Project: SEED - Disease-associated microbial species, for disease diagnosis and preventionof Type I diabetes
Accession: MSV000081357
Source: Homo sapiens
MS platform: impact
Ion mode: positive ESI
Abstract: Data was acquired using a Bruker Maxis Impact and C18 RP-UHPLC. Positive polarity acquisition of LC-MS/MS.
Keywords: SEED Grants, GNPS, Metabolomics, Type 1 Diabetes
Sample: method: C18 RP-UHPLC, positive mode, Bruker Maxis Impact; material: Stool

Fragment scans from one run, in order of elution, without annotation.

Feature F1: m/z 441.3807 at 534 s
ProductMz	Height
441.380	100
287.242	12
235.174	7
149.099	6
233.195	6
135.118	6
438.355	5
189.166	4
123.118	3
149.135	3
137.134	3
121.101	3
423.372	3
109.102	3
191.182	3
439.361	3
133.103	3
177.166	3
288.246	3
107.088	2
175.150	2
119.086	2

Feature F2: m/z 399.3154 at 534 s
ProductMz	Height
399.314	100
383.339	11
175.113	8
365.331	7
135.117	6
384.347	5
81.072	5
397.338	5
95.088	4
163.113	4
149.134	4
107.087	3
121.101	3
201.135	3
93.071	3
353.377	3
159.118	3

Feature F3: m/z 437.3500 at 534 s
ProductMz	Height
437.349	100
287.242	8
149.097	7
233.195	6
235.173	6
109.101	6
137.135	5
123.118	4
149.135	4
435.280	4
423.367	4
121.102	4
269.232	3
191.183	3
133.104	3
135.119	3
175.149	3
177.166	3
231.179	2
95.086	2
163.153	2
184.890	2

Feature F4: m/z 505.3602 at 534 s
ProductMz	Height
505.359	100
461.338	9
503.347	5
502.364	3
463.364	3
502.864	2
460.331	2
503.426	2
503.488	1
249.114	1
459.326	1

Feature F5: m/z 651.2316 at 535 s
ProductMz	Height
337.111	100
338.114	20
648.439	18
648.941	12
649.447	7
585.421	5
339.116	2

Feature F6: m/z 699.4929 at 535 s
ProductMz	Height
699.491	100
459.333	6
697.478	4
349.192	3
696.456	3
460.333	2
697.979	2
226.954	2
311.299	2
696.969	2
117.092	1
261.115	1
175.138	1
184.077	1
696.789	1
401.241	1
505.350	1
133.089	1
696.914	1
679.464	1
389.251	1
306.286	1

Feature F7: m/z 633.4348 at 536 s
ProductMz	Height
633.434	100
631.438	26
630.467	17
630.435	13
226.955	8
158.968	6
631.368	6
630.934	5
608.402	4
630.381	4
622.431	3
90.979	3
629.923	3
629.449	3
386.380	3
608.061	3

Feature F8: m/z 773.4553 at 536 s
ProductMz	Height
459.332	100
337.109	50
460.336	36
771.553	12
770.593	8
226.956	8
770.545	7
771.498	6
461.341	6
769.512	5
338.115	5
769.555	5
133.090	3
770.006	3
462.343	2
457.338	2

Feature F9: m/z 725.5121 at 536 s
ProductMz	Height
725.512	100
723.406	13
723.494	11
621.336	10
722.506	9
722.469	6
722.396	6
706.174	5
722.562	5
593.341	5
380.250	4
679.474	4
389.256	4
594.339	4
622.343	4
337.106	4
447.299	4
721.989	4
723.998	4
133.088	3
554.390	3
438.296	3

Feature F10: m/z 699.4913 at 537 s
ProductMz	Height
699.492	100
697.486	1
696.470	1
311.301	1
697.981	1
226.957	1
349.193	1
447.301	1
505.345	1
563.388	1
117.091	1
621.429	1
679.469	1
313.205	1
696.971	1
175.138	1

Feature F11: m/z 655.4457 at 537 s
ProductMz	Height
655.446	100
338.114	33
337.110	32
653.449	15
652.427	12
339.116	7
305.161	7
652.085	6
652.752	5
632.440	4
311.302	3
632.938	3
653.084	2
633.446	2
652.935	2
652.348	2
619.426	1
621.426	1
637.402	1
652.526	1
637.737	1
619.944	1

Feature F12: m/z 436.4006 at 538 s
ProductMz	Height
436.401	100
109.101	3
149.100	3
233.190	3
287.242	2

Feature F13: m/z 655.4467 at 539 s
ProductMz	Height
655.446	100
337.110	33
338.114	31
653.445	11
652.427	10
339.117	8
653.946	7
305.162	6
632.942	5
311.297	4
652.939	4
652.083	4
632.440	3
633.448	2
652.533	2
338.054	2
652.751	2
87.046	2
183.105	1
619.435	1
637.746	1
186.123	1

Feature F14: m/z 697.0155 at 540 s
ProductMz	Height
693.468	100
694.473	73
695.469	48
505.345	34
117.092	30
447.299	29
175.136	27
389.256	26
563.388	26
621.431	18
233.181	15
506.358	15
679.473	15
313.201	13
157.106	12
371.247	12
215.146	11
693.969	11
437.233	10
331.212	10
390.263	10
99.082	9

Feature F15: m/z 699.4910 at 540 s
ProductMz	Height
699.491	100
447.301	1
505.345	1
389.259	1
117.093	1
696.470	1
563.383	1
697.479	1
313.203	1
679.470	1

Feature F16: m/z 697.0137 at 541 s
ProductMz	Height
693.465	100
694.474	70
505.348	55
447.301	55
695.477	41
563.387	39
389.257	38
117.091	37
621.432	25
331.216	24
175.135	23
679.476	22
157.104	18
506.353	17
349.191	16
186.126	16
313.202	16
233.181	14
429.287	13
157.127	12

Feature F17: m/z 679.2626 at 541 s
ProductMz	Height
365.142	100
337.110	48
366.145	22
677.465	11
338.113	10
367.152	5
676.465	4
677.406	4
365.080	2

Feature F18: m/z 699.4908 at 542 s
ProductMz	Height
699.491	100
447.301	1
505.344	1
389.257	1
696.476	1
563.389	1
175.135	1
117.092	1
186.127	1
621.426	1

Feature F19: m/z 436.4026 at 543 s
ProductMz	Height
436.400	100
184.893	2

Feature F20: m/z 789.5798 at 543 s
ProductMz	Height
789.579	100
447.330	6
787.554	5
415.290	3
365.143	2
786.523	2
397.279	2
448.339	2
358.292	2
226.957	2
437.241	2
445.242	1
788.040	1
337.113	1
787.021	1
433.298	1
475.352	1
158.966	1

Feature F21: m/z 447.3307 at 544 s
ProductMz	Height
447.331	100
444.348	15
445.242	12
445.353	7
389.178	5
277.048	4
135.006	4
259.042	4

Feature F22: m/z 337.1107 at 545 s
ProductMz	Height
337.110	100
335.191	12
298.315	9

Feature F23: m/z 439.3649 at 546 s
ProductMz	Height
436.401	100
437.404	60
439.361	59
149.098	4
133.104	4
437.342	3
175.148	3
233.158	3
109.102	3
173.134	3

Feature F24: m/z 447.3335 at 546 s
ProductMz	Height
447.332	100
444.346	15
445.239	11
315.108	4
179.072	4
389.177	3
445.311	2
240.925	2
333.112	2

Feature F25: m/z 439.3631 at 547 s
ProductMz	Height
436.401	100
439.363	59
437.404	49
95.088	4
145.103	4
287.240	4
149.099	4
191.181	3
233.194	3
301.219	3
207.185	3
135.117	2
436.284	2
215.182	2
233.159	2

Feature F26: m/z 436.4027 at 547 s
ProductMz	Height
436.402	100
287.238	6
149.099	3

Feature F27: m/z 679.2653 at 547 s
ProductMz	Height
365.142	100
337.111	47
677.462	30
366.147	24
338.113	11
367.146	5
676.446	5
675.955	2
677.385	2
243.104	2

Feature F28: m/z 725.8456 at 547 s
ProductMz	Height
725.848	100
723.405	13
621.335	12
593.344	9
723.510	5
622.344	5
599.441	4
389.254	4
117.092	3
175.134	3
467.323	3
594.343	3
600.446	2
722.490	2
467.818	2
679.478	2
505.347	2
438.298	2
724.334	2
724.268	2
521.282	2
409.275	2

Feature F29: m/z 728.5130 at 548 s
ProductMz	Height
728.513	100
725.847	51
725.510	43
726.180	34
726.516	18
724.985	14
726.851	8
725.988	4
599.440	2
726.983	2
725.407	1
117.094	1
389.257	1
724.488	1

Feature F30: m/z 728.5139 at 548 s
ProductMz	Height
728.513	100
725.847	34
725.511	28
726.180	23
726.515	12
724.983	8
726.850	4
725.984	2
600.444	2
599.440	1
447.306	1
175.136	1
724.476	1
117.095	1
726.096	1
337.108	1

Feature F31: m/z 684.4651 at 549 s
ProductMz	Height
684.468	100
680.955	19
681.459	15
366.147	6
681.959	4
661.463	4
681.528	4
367.147	4
661.968	4
365.143	3
682.461	3
338.117	3
662.473	2
682.553	2
680.459	2
337.112	2
368.144	1

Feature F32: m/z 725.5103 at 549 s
ProductMz	Height
725.510	100
723.408	18
621.333	16
593.341	9
723.508	8
599.439	8
389.257	5
622.341	5
175.137	5
117.094	5
563.387	5
447.303	4
233.179	4
722.486	4
621.428	3
505.343	3
186.124	3
331.214	3
679.469	3
409.275	3
438.297	3
496.844	3

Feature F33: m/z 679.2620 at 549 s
ProductMz	Height
365.141	100
337.110	40
366.145	23
677.462	18
338.115	9
367.151	4

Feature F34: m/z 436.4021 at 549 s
ProductMz	Height
436.400	100
121.104	4

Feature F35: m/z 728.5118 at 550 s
ProductMz	Height
728.512	100
725.846	17
725.510	15
726.181	13
726.514	5
724.981	3
726.851	3
447.299	1
175.135	1
725.981	1
505.346	1
117.093	1
599.442	1
563.389	1
389.257	1
724.480	1

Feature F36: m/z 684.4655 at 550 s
ProductMz	Height
684.467	100
680.958	16
681.459	14
661.462	6
366.144	4
661.964	4
367.146	3
681.955	3
682.465	3
662.462	3
365.143	2
337.108	2
338.113	2
681.544	2
680.461	2
682.522	2
339.113	1
682.964	1
681.397	1
682.571	1
157.127	1
87.045	1

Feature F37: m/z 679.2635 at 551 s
ProductMz	Height
365.143	100
337.110	43
366.147	24
338.115	11
677.457	7
676.514	3
676.463	3
661.466	2

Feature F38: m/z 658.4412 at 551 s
ProductMz	Height
658.440	100
655.443	16
305.162	13
656.517	12
656.455	11
655.959	8
656.087	8
656.764	7
655.108	6
337.109	5
656.702	5

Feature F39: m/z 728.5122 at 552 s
ProductMz	Height
728.513	100
725.846	11
725.510	9
726.180	8
726.514	4
724.979	1
726.849	1
447.300	1
505.343	1
389.259	1
563.385	1
117.091	1
679.468	1
621.430	1

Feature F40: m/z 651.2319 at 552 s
ProductMz	Height
337.110	100
338.113	23
649.337	12
648.455	9
649.454	7
648.954	5

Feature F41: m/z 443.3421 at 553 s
ProductMz	Height
443.343	100
441.326	5
389.175	5
440.511	4
240.926	3
333.118	3
179.069	3

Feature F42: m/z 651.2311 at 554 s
ProductMz	Height
337.110	100
338.114	22
649.343	10
648.451	10
649.445	5
648.957	5
339.114	4

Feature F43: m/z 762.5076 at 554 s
ProductMz	Height
728.511	100
729.014	82
729.515	40
337.110	24
730.016	17
759.568	10
338.115	4
445.243	4
730.515	3
760.559	3
762.517	3
760.504	3
728.011	2
736.986	2

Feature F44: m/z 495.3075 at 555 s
ProductMz	Height
495.308	100
158.967	6
493.336	4
226.953	3
90.977	2
493.670	2
493.383	2
492.384	1
400.849	1
492.564	1
493.459	1
493.429	1
242.918	1
474.422	1

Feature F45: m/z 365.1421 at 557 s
ProductMz	Height
365.142	100
90.978	19
158.966	13
363.374	7
243.105	6
226.952	5
300.891	4
363.216	3

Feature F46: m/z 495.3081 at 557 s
ProductMz	Height
495.309	100
158.966	6
226.957	5
90.978	3
492.389	2
493.341	2
493.400	1
493.673	1
322.872	1

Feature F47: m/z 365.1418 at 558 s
ProductMz	Height
365.142	100
90.977	15
158.966	13
243.100	8
226.954	7
363.379	4
300.889	4
163.075	3

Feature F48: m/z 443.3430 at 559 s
ProductMz	Height
443.342	100
440.514	5
440.420	5
389.177	4
149.137	4
441.363	3
333.118	3

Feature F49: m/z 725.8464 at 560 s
ProductMz	Height
725.845	100
723.403	14
667.337	2
409.274	2
621.426	2
438.296	2
496.340	2
467.318	2
186.125	2
563.393	2
679.468	2
723.506	2
505.347	2
467.817	1
554.380	1
447.300	1
389.256	1
668.342	1
621.336	1
612.424	1
371.252	1
506.348	1

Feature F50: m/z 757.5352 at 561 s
ProductMz	Height
757.533	100
754.513	3
755.532	2
389.257	1
175.136	1
117.094	1
754.002	1
728.506	1
447.300	1
563.380	1
679.474	1

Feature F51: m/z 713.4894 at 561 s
ProductMz	Height
713.487	100
690.488	4
710.482	3
711.533	3
690.985	3
711.480	2
117.091	2
389.257	2
438.300	2
409.270	2
621.423	2
505.342	2
679.468	2
709.978	2
467.321	2
447.300	1
691.480	1
99.082	1
496.340	1
87.047	1
399.220	1
380.252	1

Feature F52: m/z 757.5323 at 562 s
ProductMz	Height
757.534	100
505.347	1
117.092	1
563.390	1
754.518	1
447.301	1
755.524	1
389.260	1
621.425	1
755.573	1
679.474	1
754.010	1
737.519	1

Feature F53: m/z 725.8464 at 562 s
ProductMz	Height
725.847	100
723.404	9
496.339	2
467.317	2
438.294	2
447.303	2
667.342	2
723.551	2
723.483	1
380.253	1
409.271	1
438.802	1
621.435	1
389.263	1
525.357	1
554.381	1
117.091	1
505.350	1
157.108	1
583.412	1
467.818	1
409.777	1

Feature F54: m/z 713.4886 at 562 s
ProductMz	Height
713.488	100
467.319	3
690.490	3
690.983	2
711.516	2
710.501	2
380.251	2
621.428	2
409.275	2
496.340	2
679.476	2
505.339	2
117.093	2
447.297	2
554.380	1
389.257	1
709.973	1
438.296	1
525.372	1
563.378	1
710.551	1
710.425	1

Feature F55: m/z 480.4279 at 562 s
ProductMz	Height
462.418	100
480.429	64
463.420	38
464.428	7
477.362	3
477.438	3
240.920	2

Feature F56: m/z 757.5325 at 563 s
ProductMz	Height
757.533	100
389.257	1
447.301	1
505.344	1
563.386	1
117.093	1
621.428	1

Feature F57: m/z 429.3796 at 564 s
ProductMz	Height
429.380	100
411.368	18
175.114	12
159.119	10
393.359	9
95.087	7
412.375	7
147.119	6
158.965	6
173.136	5
81.071	5
109.102	5
157.103	5
135.119	5
161.099	5
90.977	5
133.104	4
145.103	4
149.135	4
253.197	3
123.118	3
201.130	3

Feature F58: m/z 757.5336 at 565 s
ProductMz	Height
757.533	100
447.301	1
505.343	1
563.385	1
389.257	1
621.428	1
117.093	1
679.473	1

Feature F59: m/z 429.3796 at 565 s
ProductMz	Height
429.380	100
411.368	25
175.115	18
159.119	12
393.360	10
95.088	9
157.104	8
412.371	8
90.978	8
158.967	7
109.103	7
133.104	6
173.135	6
149.135	6
135.118	6
163.114	5
123.119	5
81.071	5
253.202	5
211.151	5
161.101	4
147.118	4

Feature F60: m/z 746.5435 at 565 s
ProductMz	Height
725.845	100
725.511	84
447.300	63
726.178	62
505.344	58
389.256	51
621.428	39
175.136	38
563.384	38
726.511	38
117.092	36
679.474	31
157.106	28
331.216	22
233.177	22
186.127	21
737.514	21
743.520	19
448.307	18
622.430	17
313.204	16
99.081	14

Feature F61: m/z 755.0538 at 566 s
ProductMz	Height
389.257	100
447.300	100
563.385	87
621.426	87
505.342	85
117.092	80
679.472	80
175.134	72
751.532	64
752.530	54
737.514	53
331.215	52
157.106	47
313.202	43
753.506	38
448.305	35
506.344	35
622.432	35
233.177	30
186.126	30
564.395	29
157.122	28

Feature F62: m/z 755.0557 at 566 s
ProductMz	Height
505.342	100
117.092	86
447.301	84
563.383	81
389.258	63
621.428	63
751.533	54
679.470	52
753.554	46
175.134	44
737.518	42
186.126	36
752.519	35
331.214	34
157.106	33
457.319	30
622.431	27
233.178	26
506.347	22
448.308	21
680.478	21
390.261	18

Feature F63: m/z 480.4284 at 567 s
ProductMz	Height
462.417	100
480.428	66
463.421	53
477.368	9
464.424	7
240.921	5
478.361	4
462.325	4
158.968	3
477.323	3
85.104	3
